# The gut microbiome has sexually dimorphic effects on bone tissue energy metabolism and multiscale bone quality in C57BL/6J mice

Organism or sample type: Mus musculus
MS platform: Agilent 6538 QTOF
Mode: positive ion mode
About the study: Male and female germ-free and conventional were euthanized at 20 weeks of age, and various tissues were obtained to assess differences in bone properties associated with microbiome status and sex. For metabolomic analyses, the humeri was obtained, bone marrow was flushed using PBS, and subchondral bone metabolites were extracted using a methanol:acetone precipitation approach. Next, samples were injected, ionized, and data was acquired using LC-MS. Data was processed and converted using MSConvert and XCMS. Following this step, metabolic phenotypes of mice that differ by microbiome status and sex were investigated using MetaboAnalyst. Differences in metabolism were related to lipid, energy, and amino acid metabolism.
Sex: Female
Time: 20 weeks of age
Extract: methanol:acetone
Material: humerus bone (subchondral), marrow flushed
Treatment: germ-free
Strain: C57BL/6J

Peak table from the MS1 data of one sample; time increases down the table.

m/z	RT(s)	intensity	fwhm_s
107.006	806	1.4e3	23
123.054	807	2.3e3	26
175.118	807	1.3e3	11
204.884	807	1.2e3	11
113.935	807	9.7e2	16
125.960	808	1.2e3	14
193.928	808	1.1e3	8
301.134	810	2.0e3	49
634.349	810	1.6e3	5
200.852	810	9.4e2	10
110.067	811	2.0e3	49
161.977	811	1.3e3	12
294.896	811	1.3e3	11
267.113	814	1.0e3	12
285.276	815	2.4e3	27
1521.956	815	9.1e2	26
166.133	816	1.2e3	11
220.875	816	1.0e3	10
136.996	818	1.6e3	19
162.123	818	1.5e3	40
133.928	818	9.6e2	7
137.102	819	2.5e3	16
126.124	819	2.1e3	119
243.936	819	1.5e3	22
132.099	819	1.1e3	10
111.940	820	2.2e3	23
126.961	820	1.4e3	8
138.097	825	8.6e3	18
148.110	825	1.5e3	29
106.062	825	1.1e3	12
650.967	826	1.9e3	8
139.104	826	1.2e3	15
132.899	826	9.1e2	8
120.968	827	2.9e3	34
215.119	829	1.6e3	37
120.078	829	1.4e3	22
141.957	830	2.1e3	11
262.918	830	1.9e3	59
148.906	830	1.4e3	48
100.928	831	2.0e3	104
100.939	831	1.2e3	25
660.764	833	1.6e3	10
126.957	834	2.1e3	18
129.134	834	1.3e3	15
204.884	834	1.2e3	23
226.152	834	1.1e3	19
136.996	835	1.7e3	18
105.940	835	1.3e3	11
100.074	835	1.3e3	12
137.106	837	2.8e3	68
161.977	837	1.2e3	23
110.941	838	2.5e3	37
115.960	838	2.0e3	25
114.955	840	1.9e3	18
250.174	840	8.1e2	15
561.807	841	1.8e3	8
243.936	842	1.5e3	7
212.140	842	1.4e3	16
138.101	844	7.8e3	69
289.155	844	8.0e2	14
1521.957	845	8.4e2	26
132.099	846	1.5e3	18
112.109	846	1.3e3	7
158.972	846	1.3e3	8
120.968	848	2.2e3	20
198.909	848	1.4e3	38
138.994	848	1.3e3	10
161.977	848	1.1e3	16
114.951	849	1.9e3	20
276.886	849	1.0e3	40
305.154	850	1.8e3	117
1243.948	850	1.0e3	12
259.108	850	9.2e2	12
126.062	850	8.4e2	11
389.243	852	7.0e2	8
110.945	853	2.0e3	15
114.918	853	1.2e3	12
114.088	853	1.0e3	22
132.899	855	1.3e3	12
262.918	855	1.2e3	49
141.953	857	2.1e3	41
114.914	857	1.6e3	40
105.940	859	2.4e3	22
126.957	859	1.9e3	19
162.916	859	1.8e3	80
129.134	859	1.5e3	8
113.939	859	1.4e3	14
132.063	860	1.9e3	102
114.955	861	2.0e3	16
175.915	861	1.1e3	26
243.936	861	1.0e3	14
141.957	864	2.4e3	22
102.951	864	1.9e3	80
305.148	865	1.5e3	14
1243.960	865	1.0e3	12
108.077	867	2.6e3	23
128.948	867	1.5e3	14
288.918	868	1.6e3	63
244.915	870	2.6e3	59
123.007	870	9.4e2	11
120.964	871	2.9e3	20
161.977	871	1.7e3	14
102.940	871	8.4e2	11
239.234	872	1.1e3	12
109.987	872	1.1e3	72
105.068	872	9.2e2	12
158.972	874	1.7e3	11
212.140	874	1.6e3	83
285.276	875	2.1e3	29
198.909	875	1.6e3	18
305.154	875	1.3e3	23
295.188	875	1.2e3	37
125.960	875	9.3e2	12
141.953	876	2.4e3	7
120.968	878	2.4e3	10
134.093	879	1.7e3	35
226.152	880	9.7e2	5
134.891	880	9.6e2	23
102.127	882	1.9e3	45
100.928	882	1.6e3	22
111.943	882	1.5e3	35
139.002	882	1.3e3	15
218.915	883	1.4e3	8
1521.962	883	7.7e2	10
136.996	885	2.3e3	50
193.991	885	1.6e3	37
161.981	885	1.4e3	11
116.928	885	1.4e3	79
226.901	885	1.2e3	26
217.097	886	4.2e3	16
288.918	886	1.5e3	75
297.164	886	1.4e3	18
132.099	886	1.3e3	35
164.992	886	8.4e2	8
114.955	887	1.9e3	5
148.110	889	1.4e3	19
243.936	889	1.4e3	27
100.953	890	5.0e3	42
174.143	891	3.2e3	93
301.134	891	1.8e3	35
214.136	891	1.8e3	50
148.906	891	1.5e3	38
239.234	891	1.4e3	16
250.174	891	9.4e2	22
114.914	893	1.8e3	25
126.965	894	1.7e3	41
102.937	894	1.1e3	11
175.915	894	1.0e3	10
173.076	895	1.1e3	11
291.187	895	1.1e3	15
267.261	895	8.8e2	15
256.261	895	7.9e2	14
100.074	897	1.4e3	26
220.927	897	1.2e3	10
148.105	897	9.8e2	14
142.945	898	1.6e3	84
120.964	900	3.2e3	35
226.901	900	1.7e3	41
128.948	900	1.4e3	83
240.958	901	1.3e3	10
220.880	901	8.1e2	15
120.968	902	2.9e3	29
108.080	902	1.9e3	11
133.924	902	1.6e3	110
267.113	902	1.1e3	35
123.007	902	9.5e2	15
162.916	904	1.6e3	7
120.078	904	1.3e3	49
162.123	904	8.0e2	11
319.219	904	7.8e2	16
245.095	905	1.7e3	169
204.884	906	1.1e3	8
158.959	906	1.1e3	10
123.135	908	1.5e3	127
305.154	908	1.5e3	34
218.915	908	1.3e3	31
1521.954	908	1.0e3	23
111.940	909	1.9e3	31
164.992	909	1.1e3	10
276.886	909	1.0e3	23
138.101	910	6.7e3	59
141.953	910	2.8e3	29
126.997	910	1.3e3	35
297.164	912	1.2e3	23
114.088	913	1.1e3	14
231.900	914	1.9e3	16
243.936	914	1.2e3	26
176.926	914	8.0e2	10
126.961	916	1.9e3	8
134.093	916	1.1e3	19
270.912	916	8.0e2	10
158.972	917	1.9e3	14
148.906	917	1.6e3	91
381.291	917	1.0e3	34
295.188	920	1.1e3	14
285.276	921	2.6e3	31
108.077	921	2.2e3	50
114.955	921	1.7e3	37
117.931	921	1.1e3	10
250.174	921	1.1e3	8
100.956	923	4.6e3	15
262.918	923	1.3e3	23
118.991	923	9.2e2	12
289.119	924	1.4e3	18
134.940	924	1.2e3	57
389.243	924	9.3e2	11
114.914	925	1.5e3	15
150.127	927	1.5e3	7
132.099	927	1.4e3	35
214.136	927	1.3e3	27
162.916	927	1.2e3	31
162.123	927	1.1e3	11
109.987	927	1.0e3	25
369.345	927	6.6e2	8
193.991	928	1.5e3	12
141.953	929	2.3e3	10
111.943	931	2.0e3	12
172.089	931	9.6e2	14
120.964	932	2.5e3	8
120.078	932	1.2e3	10
239.234	932	1.1e3	10
148.110	934	1.9e3	29
201.883	934	1.3e3	14
102.127	934	1.3e3	40
381.291	934	1.1e3	10
123.007	934	8.5e2	30
134.988	935	1.3e3	16
320.893	935	9.3e2	14
110.941	936	1.7e3	14
100.939	936	1.4e3	31
106.062	936	1.3e3	147
152.115	938	1.7e3	34
158.972	938	1.2e3	11
276.886	938	8.0e2	10
141.953	939	2.3e3	18
137.106	939	2.3e3	49
305.148	939	1.2e3	23
114.088	939	1.1e3	27
123.966	940	2.0e3	11
215.083	940	9.4e2	16
120.078	943	1.8e3	20
158.976	943	1.7e3	19
220.932	943	1.7e3	22
102.937	943	1.6e3	14
270.912	943	1.2e3	38
305.239	943	8.2e2	8
120.968	944	1.9e3	19
297.164	944	1.5e3	18
1521.947	944	9.9e2	26
117.931	946	1.2e3	10
217.097	947	4.0e3	20
110.974	947	1.1e3	35
148.105	947	1.0e3	11
269.129	949	1.3e3	16
193.991	950	1.6e3	12
295.188	950	1.5e3	10
110.056	950	1.1e3	8
282.902	950	9.1e2	12
126.961	951	1.8e3	12
161.977	951	1.6e3	31
134.093	951	1.4e3	46
149.021	951	1.4e3	14
215.119	951	1.3e3	65
162.916	951	1.2e3	5
132.899	951	1.1e3	14
176.926	953	1.2e3	22
105.940	954	2.0e3	54
220.927	954	1.8e3	20
285.276	954	1.8e3	18
301.140	955	1.3e3	23
164.992	955	1.2e3	14
111.940	957	1.7e3	71
158.959	957	1.7e3	50
102.053	957	1.6e3	23
240.953	957	1.6e3	38
168.951	957	1.3e3	34
102.937	958	1.5e3	25
162.123	959	1.3e3	10
297.164	961	1.3e3	14
146.077	965	9.1e2	18
158.972	966	1.8e3	25
164.925	968	1.9e3	79
288.918	969	1.2e3	27
193.991	969	1.2e3	12
137.000	970	2.9e3	27
137.106	970	2.4e3	72
285.276	970	2.3e3	34
130.982	970	1.6e3	29
239.234	970	1.1e3	11
173.076	970	9.6e2	25
240.958	972	1.4e3	12
149.021	972	1.2e3	16
256.902	972	9.7e2	10
277.210	972	7.8e2	11
138.097	973	5.7e3	31
152.115	973	1.4e3	25
243.936	973	1.4e3	31
289.119	973	1.0e3	11
100.074	973	9.0e2	14
150.123	974	2.0e3	109
212.140	974	1.2e3	33
175.915	974	9.2e2	8
143.995	976	2.0e3	22
114.914	976	1.9e3	52
214.136	976	1.1e3	33
141.953	977	2.8e3	14
158.976	977	1.8e3	23
240.953	977	1.4e3	5
262.918	977	1.2e3	22
1259.942	977	1.2e3	12
126.062	977	1.1e3	22
132.099	977	1.0e3	20
220.932	979	1.8e3	31
248.893	979	1.7e3	108
1559.908	979	1.5e3	183
136.996	980	2.7e3	79
285.271	980	1.7e3	14
231.905	980	1.6e3	69
178.024	980	1.3e3	7
258.247	980	1.2e3	19
176.926	980	1.2e3	11
193.928	980	1.1e3	12
120.078	981	1.4e3	37
158.959	981	1.2e3	8
369.345	981	1.0e3	26
126.961	983	1.5e3	20
148.110	983	1.5e3	11
120.952	983	1.3e3	12
120.964	985	3.3e3	29
276.886	985	1.4e3	14
166.128	988	1.1e3	15
110.941	989	2.1e3	59
116.992	989	1.8e3	33
161.977	989	1.7e3	37
146.077	991	9.4e2	8
100.939	992	1.6e3	18
108.957	993	3.1e3	120
425.210	993	1.1e3	7
217.103	995	4.9e3	127
1221.976	995	1.8e3	120
295.188	995	1.5e3	34
113.939	995	1.3e3	15
305.239	995	1.0e3	29
102.127	996	1.3e3	14
297.164	996	1.3e3	34
138.097	998	4.7e3	11
168.933	998	3.6e3	142
116.928	998	1.7e3	53
161.981	999	1.8e3	16
160.176	999	1.4e3	30
240.953	1000	1.5e3	15
142.945	1002	1.8e3	125
152.901	1002	1.4e3	15
215.119	1002	1.3e3	27
117.931	1002	1.3e3	12
239.234	1002	1.1e3	20
218.915	1003	1.3e3	44
215.083	1003	1.3e3	14
134.093	1003	1.3e3	26
126.062	1003	1.2e3	18
120.968	1004	3.3e3	10
174.148	1004	2.0e3	16
114.955	1004	1.9e3	50
305.154	1004	1.7e3	42
245.095	1004	1.6e3	93
130.978	1004	1.3e3	14
288.918	1004	1.2e3	11
148.991	1006	1.0e3	18
114.951	1008	1.6e3	10
107.006	1011	3.1e3	193
1521.955	1011	1.2e3	71
195.909	1013	1.6e3	45
149.042	1013	1.0e3	10
294.896	1015	2.0e3	193
128.948	1017	1.4e3	48
1559.911	1017	1.2e3	50
158.959	1018	2.0e3	8
158.976	1018	1.5e3	15
217.097	1019	4.3e3	18
130.982	1019	1.5e3	46
285.276	1021	2.2e3	19
148.906	1021	1.5e3	27
117.931	1021	1.5e3	11
276.886	1021	9.8e2	25
138.097	1022	3.8e3	15
108.077	1022	1.7e3	8
126.957	1022	1.7e3	26
124.036	1022	1.5e3	8
184.883	1022	1.3e3	8
226.901	1025	1.6e3	41
126.997	1025	1.4e3	56
1543.933	1025	8.6e2	20
132.063	1026	1.9e3	89
116.992	1026	1.7e3	31
297.164	1026	1.4e3	23
112.987	1026	9.7e2	8
132.899	1028	1.3e3	11
201.883	1029	1.5e3	18
162.916	1029	1.5e3	16
193.923	1029	1.2e3	12
